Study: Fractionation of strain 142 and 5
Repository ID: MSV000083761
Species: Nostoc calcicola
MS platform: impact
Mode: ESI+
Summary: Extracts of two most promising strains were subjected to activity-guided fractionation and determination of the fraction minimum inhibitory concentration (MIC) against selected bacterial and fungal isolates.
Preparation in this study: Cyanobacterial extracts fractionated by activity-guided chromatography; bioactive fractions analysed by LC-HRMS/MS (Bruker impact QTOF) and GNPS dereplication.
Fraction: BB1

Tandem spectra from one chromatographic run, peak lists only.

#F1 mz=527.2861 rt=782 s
[219.178  59; 349.238  146; 525.290  85; 527.287  1000]

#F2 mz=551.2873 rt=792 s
[551.287  1000]

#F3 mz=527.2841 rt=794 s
[95.085  31; 203.143  46; 219.176  1000; 220.179  43; 257.197  50; 275.203  298; 349.240  724; 419.245  62; 525.278  85; 527.287  463]

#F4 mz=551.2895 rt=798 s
[549.308  8; 551.288  1000]

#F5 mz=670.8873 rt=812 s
[97.029  105; 127.040  124; 133.088  65; 145.050  516; 163.062  1000; 186.106  89; 229.144  71; 230.097  309; 239.241  281; 240.242  63; 278.196  62; 291.175  93; 299.684  690; 300.185  162; 300.685  73; 308.218  62; 313.278  460; 314.282  77; 352.209  153; 353.209  76; 359.748  99; 380.254  74; 387.802  140; 388.300  117; 396.805  265; 397.302  143; 409.792  149; 410.294  99; 418.797  572; 419.301  327; 419.802  107; 498.341  87; 542.329  64; 554.366  169; 572.375  85; 616.367  140]

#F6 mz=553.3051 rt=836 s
[537.393  11; 551.289  34; 553.304  1000]

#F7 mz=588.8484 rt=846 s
[97.030  67; 109.102  72; 127.037  99; 145.052  245; 163.061  345; 185.099  176; 186.107  236; 230.098  419; 239.240  352; 275.205  68; 277.182  245; 290.171  60; 298.675  1000; 299.176  291; 299.675  82; 313.277  685; 314.280  128; 349.241  72; 386.791  203; 387.292  105; 395.797  753; 396.297  397; 396.800  132; 408.789  102; 409.285  81; 417.791  427; 418.292  357; 418.799  107; 478.317  135; 496.324  332; 497.327  116; 540.315  140; 552.351  208; 553.357  75; 570.364  262; 571.368  92]

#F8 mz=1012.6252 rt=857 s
[230.095  45; 850.568  45; 851.570  31; 950.618  32; 951.624  25; 968.635  1000; 969.636  578; 970.635  199; 971.641  38; 1012.626  455]

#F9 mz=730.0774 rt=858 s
[102.070  67; 117.094  72; 120.082  129; 124.080  60; 133.088  135; 155.104  47; 159.096  74; 168.111  48; 176.040  124; 177.117  49; 201.125  1000; 202.129  194; 247.077  414; 314.208  80; 318.116  212; 319.115  49; 381.248  45; 387.142  152; 405.151  68; 445.249  66; 456.264  58; 534.206  264; 535.210  112; 544.329  63; 552.212  61; 553.216  49; 567.337  97; 567.415  45; 665.305  144; 666.302  68; 666.403  118; 667.406  52]

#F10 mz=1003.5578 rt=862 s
[159.094  150; 231.174  157; 244.112  74; 247.078  172; 311.265  44; 318.115  575; 319.115  88; 320.108  38; 343.180  93; 381.257  50; 387.139  263; 388.140  76; 389.135  54; 405.147  223; 417.255  44; 506.216  48; 534.206  1000; 535.208  213; 536.205  84; 539.340  49; 544.318  132; 545.320  39; 552.217  517; 553.226  125; 554.224  55; 587.356  78; 665.305  729; 666.306  260; 666.410  61; 667.314  62; 797.499  230; 798.506  65; 867.550  39; 896.570  62; 926.586  48; 944.458  63]

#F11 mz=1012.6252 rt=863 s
[159.093  36; 230.098  60; 318.116  38; 534.203  47; 552.213  26; 665.301  39; 687.276  20; 850.576  31; 852.582  20; 950.619  29; 968.636  1000; 969.641  531; 970.650  438; 971.649  102; 994.637  20; 996.626  21; 1012.628  408]

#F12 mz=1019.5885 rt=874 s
[313.279  116; 603.461  29; 619.453  25; 621.482  25; 622.488  24; 637.449  41; 639.454  25; 1019.589  1000]

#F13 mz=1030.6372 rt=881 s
[230.099  53; 986.644  1000; 987.646  637; 988.648  120; 1030.637  691]

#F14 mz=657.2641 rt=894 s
[117.092  67; 133.089  79; 146.096  22; 155.102  37; 175.137  25; 177.114  35; 525.235  24; 526.221  32; 539.246  30; 570.257  86; 595.262  41; 597.245  62; 598.251  36; 613.266  28; 657.265  1000]

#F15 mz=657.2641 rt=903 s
[111.073  57; 117.092  174; 124.083  65; 133.087  146; 146.095  49; 155.100  105; 175.135  76; 177.113  100; 188.105  70; 597.242  69; 598.253  50; 657.265  1000]

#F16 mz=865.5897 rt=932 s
[117.094  96; 133.088  108; 175.136  61; 177.113  84; 188.107  52; 232.130  67; 254.146  71; 863.532  108; 865.592  1000]

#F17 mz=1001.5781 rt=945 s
[133.087  18; 136.065  14; 496.401  10; 999.549  57; 1001.576  1000]

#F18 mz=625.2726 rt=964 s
[89.061  15; 97.104  12; 102.068  34; 115.076  12; 117.092  24; 124.081  28; 133.088  114; 144.079  17; 155.100  19; 175.135  16; 177.114  37; 221.140  13; 232.131  18; 311.260  28; 313.279  21; 565.240  12; 607.390  11; 609.399  13; 623.042  14; 623.262  47; 625.271  1000]

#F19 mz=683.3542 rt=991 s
[91.039  40; 102.069  98; 117.092  185; 124.082  102; 127.040  40; 133.087  292; 145.051  124; 155.102  104; 163.063  76; 175.135  88; 177.115  137; 199.127  77; 221.140  65; 239.238  550; 240.244  98; 293.018  47; 313.277  1000; 314.279  199; 331.288  645; 332.289  130; 355.164  77; 356.159  158; 357.163  38; 385.205  42; 520.300  55; 521.298  100; 521.801  51; 522.303  60; 546.257  74; 547.261  444; 548.263  110; 549.262  558; 550.263  150; 551.258  169; 602.330  42; 602.830  63]

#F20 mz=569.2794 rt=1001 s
[102.068  18; 117.094  13; 124.082  16; 133.088  27; 146.095  7; 155.100  13; 175.132  7; 177.112  8; 247.999  9; 295.169  15; 332.150  12; 333.154  120; 334.156  25; 376.176  8; 406.182  7; 407.191  9; 408.200  9; 567.263  35; 569.280  1000]

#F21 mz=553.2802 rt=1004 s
[102.067  85; 117.092  51; 124.082  51; 133.086  55; 146.094  31; 553.282  1000]

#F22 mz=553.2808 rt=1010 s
[102.069  65; 117.093  106; 124.083  86; 133.088  98; 146.096  49; 155.102  38; 175.135  53; 177.113  84; 295.163  39; 553.281  1000]

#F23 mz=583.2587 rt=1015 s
[102.070  159; 117.091  216; 124.081  146; 133.087  208; 146.097  67; 155.100  102; 175.136  45; 177.113  167; 188.111  49; 225.092  54; 293.215  87; 306.133  67; 307.136  49; 309.140  98; 311.167  45; 315.196  104; 547.246  58; 583.259  1000]

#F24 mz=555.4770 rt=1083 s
[97.100  20; 102.056  39; 102.068  77; 117.093  133; 124.081  95; 133.087  156; 145.099  50; 146.096  78; 155.098  33; 161.095  216; 173.094  1000; 174.097  43; 175.135  37; 177.115  78; 188.104  24; 438.434  61; 439.439  26; 555.478  294]

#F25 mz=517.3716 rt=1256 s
[102.068  73; 117.093  57; 124.082  52; 133.087  134; 134.087  21; 146.095  51; 155.102  43; 166.091  31; 177.114  65; 517.373  1000]

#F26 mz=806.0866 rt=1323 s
[102.068  6; 111.117  13; 115.076  12; 117.092  101; 118.095  8; 124.082  18; 131.071  6; 133.087  57; 144.079  14; 146.095  13; 155.100  9; 166.091  23; 168.107  7; 175.135  45; 177.115  47; 181.196  7; 188.104  19; 199.127  12; 210.117  16; 221.140  20; 232.132  10; 233.177  26; 254.145  8; 276.159  6; 291.216  9; 679.468  7; 737.512  6; 795.545  7; 803.557  10; 803.896  25; 804.128  8; 804.229  16; 804.326  12; 804.551  18; 806.091  1000]

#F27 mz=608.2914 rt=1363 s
[97.104  23; 102.068  28; 111.116  19; 117.092  130; 124.082  36; 125.133  17; 133.087  148; 144.078  30; 146.095  39; 155.101  54; 162.107  28; 166.088  20; 175.135  35; 177.114  90; 188.104  32; 190.120  17; 221.140  58; 548.265  20; 549.278  252; 550.283  75; 588.423  38; 608.291  1000]

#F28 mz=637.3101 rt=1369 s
[102.067  20; 117.091  71; 124.082  45; 133.087  87; 144.080  22; 146.093  21; 155.100  39; 175.135  42; 177.113  45; 188.105  32; 233.176  24; 337.024  28; 393.091  57; 525.182  127; 526.190  37; 581.247  1000; 582.251  329; 583.258  34; 637.312  797]

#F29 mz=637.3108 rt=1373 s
[102.070  23; 117.093  82; 124.081  43; 133.087  99; 155.101  50; 166.091  21; 175.134  39; 177.113  64; 188.106  33; 199.126  23; 221.140  25; 393.086  46; 525.185  135; 526.190  26; 581.248  1000; 582.253  326; 583.244  32; 637.311  938]

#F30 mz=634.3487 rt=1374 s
[102.068  111; 115.077  64; 117.092  186; 124.082  107; 133.087  347; 144.079  119; 146.094  182; 155.102  61; 166.093  197; 168.109  90; 175.135  165; 177.114  108; 199.125  63; 210.116  60; 221.139  102; 525.186  106; 581.246  1000]
